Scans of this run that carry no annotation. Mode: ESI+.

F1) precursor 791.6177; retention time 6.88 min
# mz | I(rel)
184.077 | 11
185.081 | 5
186.082 | 7
187.090 | 3
791.618 | 100

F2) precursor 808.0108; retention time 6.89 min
# mz | I(rel)
184.074 | 49
185.078 | 33
625.516 | 60
749.474 | 11
749.514 | 46
786.594 | 42
786.616 | 14
787.612 | 100

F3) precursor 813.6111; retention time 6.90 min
# mz | I(rel)
125.003 | 1
184.074 | 16
185.078 | 4
186.079 | 2
811.014 | 1
813.613 | 100

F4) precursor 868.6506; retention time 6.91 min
# mz | I(rel)
184.076 | 13
502.329 | 4
769.550 | 3
810.604 | 100
868.646 | 4

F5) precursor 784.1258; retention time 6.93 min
# mz | I(rel)
125.000 | 4
184.074 | 100
185.079 | 5
759.567 | 4
765.637 | 4

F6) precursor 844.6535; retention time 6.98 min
# mz | I(rel)
184.073 | 11
786.599 | 100
844.652 | 25

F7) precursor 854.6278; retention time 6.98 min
# mz | I(rel)
184.074 | 15
796.604 | 2
796.623 | 16
796.642 | 4
824.551 | 6
854.623 | 100

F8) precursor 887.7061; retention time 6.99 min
# mz | I(rel)
184.073 | 14
786.595 | 100
787.612 | 13
788.613 | 13
788.632 | 3
843.559 | 8
887.700 | 10

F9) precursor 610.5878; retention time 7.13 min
# mz | I(rel)
59.063 | 16
264.271 | 4
312.265 | 7
338.280 | 3
575.502 | 22
610.589 | 100

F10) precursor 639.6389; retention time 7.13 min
# mz | I(rel)
88.114 | 31
264.268 | 21
534.533 | 4
639.646 | 100

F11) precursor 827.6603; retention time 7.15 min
# mz | I(rel)
86.099 | 3
184.072 | 100
185.073 | 22
186.075 | 5
198.083 | 5
767.495 | 7
767.542 | 14
768.479 | 3
812.598 | 7
812.632 | 21
813.610 | 11
818.628 | 18

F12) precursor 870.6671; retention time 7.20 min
# mz | I(rel)
184.073 | 11
812.616 | 100
870.666 | 28

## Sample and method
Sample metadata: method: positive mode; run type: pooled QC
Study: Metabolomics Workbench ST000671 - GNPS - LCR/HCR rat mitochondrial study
